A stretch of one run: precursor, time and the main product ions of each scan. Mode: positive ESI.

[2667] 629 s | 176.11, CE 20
# > 33 %
70.07,113.08,159.08
# 8–33 %
116.08
# ≤ 8 %
71.07,114.06,114.08,115.09,160.08

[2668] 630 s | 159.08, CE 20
# > 33 %
70.07,113.08
# 8–33 %
114.06
# ≤ 8 %
68.05,71.07,114.08,116.08,159.08

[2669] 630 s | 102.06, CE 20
# > 33 %
84.05

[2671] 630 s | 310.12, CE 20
# > 33 %
292.11
# 8–33 %
84.05,97.03,102.06,114.06,127.04,130.05,142.06,148.07,226.08,246.10,274.10,293.11,310.12

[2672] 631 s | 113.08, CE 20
# > 33 %
70.07

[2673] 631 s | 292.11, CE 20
# > 33 %
148.07
# 8–33 %
84.05,102.06,130.06,276.15
# ≤ 8 %
230.14,258.14

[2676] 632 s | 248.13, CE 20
# > 33 %
74.06,84.05,120.07,130.06,147.08,246.21

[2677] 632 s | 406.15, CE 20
# > 33 %
148.07
# 8–33 %
130.05

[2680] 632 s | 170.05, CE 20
# > 33 %
124.09
# 8–33 %
83.06,95.06,96.07,97.08,109.08,170.10

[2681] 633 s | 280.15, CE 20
# > 33 %
72.08,133.07,148.07,216.13,262.13
# 8–33 %
84.05,84.09,85.03,102.06,118.09,130.09,198.12,244.13,263.14

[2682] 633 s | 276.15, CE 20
# > 33 %
148.07,260.12,262.13

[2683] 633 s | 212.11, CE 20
# > 33 %
106.05,212.10
# 8–33 %
72.08,90.09,123.01

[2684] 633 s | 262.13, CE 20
# > 33 %
116.08

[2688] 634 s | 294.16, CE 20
# > 33 %
148.07
# 8–33 %
84.05,102.06,130.05
# ≤ 8 %
149.07,230.15,276.15

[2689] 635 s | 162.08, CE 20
# > 33 %
98.06,116.08,162.12

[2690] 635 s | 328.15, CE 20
# > 33 %
120.09,148.07,292.13,310.13
# 8–33 %
264.13,311.14

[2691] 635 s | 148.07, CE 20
# > 33 %
84.05
# 8–33 %
102.06,130.05
# ≤ 8 %
85.03,85.05,148.07

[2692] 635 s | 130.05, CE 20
# > 33 %
71.06,84.05
# 8–33 %
85.05,88.09,130.11
# ≤ 8 %
68.03,70.07,72.07,74.03,85.03,113.09,130.05

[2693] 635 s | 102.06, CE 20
# > 33 %
84.05

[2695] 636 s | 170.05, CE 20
# > 33 %
124.09
# 8–33 %
83.06,95.06,96.07,109.08,170.10

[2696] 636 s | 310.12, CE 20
# > 33 %
292.11
# 8–33 %
84.05,97.03,102.06,114.06,130.05,148.07,160.07,161.07,226.08,246.10,274.10,293.11,310.12

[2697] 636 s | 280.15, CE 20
# > 33 %
216.13,262.14
# 8–33 %
72.08,84.08,118.09,127.04,133.07,148.07,198.12,234.14,244.12,263.14
# ≤ 8 %
114.10,280.15

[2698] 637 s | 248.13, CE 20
# > 33 %
74.06,84.05,130.06,147.08,246.21

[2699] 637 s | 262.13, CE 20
# > 33 %
262.13

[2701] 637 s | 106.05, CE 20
# > 33 %
70.03,88.04,104.11,106.05

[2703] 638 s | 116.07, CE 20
# > 33 %
70.07,72.08

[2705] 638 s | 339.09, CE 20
# > 33 %
148.06,192.03,262.13

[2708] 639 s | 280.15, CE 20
# > 33 %
216.13,262.14
# 8–33 %
72.08,84.08,87.04,114.10,118.09,130.09,133.07,148.07,198.12,244.12,263.14
# ≤ 8 %
161.07

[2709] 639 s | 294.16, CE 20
# > 33 %
148.07
# 8–33 %
84.05,102.06,130.06,230.15,276.15
# ≤ 8 %
86.10,88.04,132.11,149.07,161.07,212.13,258.14,277.15

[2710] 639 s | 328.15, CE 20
# > 33 %
148.07,292.12,310.14
# 8–33 %
84.05,120.09,132.09,264.13,311.14

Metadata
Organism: Homo sapiens
Acquired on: Bruker Impact II QqTOF
Material: serum
Method: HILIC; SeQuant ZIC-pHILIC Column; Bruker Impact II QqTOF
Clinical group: compensated NAFLD-related cirrhosis
Sample: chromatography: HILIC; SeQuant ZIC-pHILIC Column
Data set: Cirrhosis-related metabolomics study
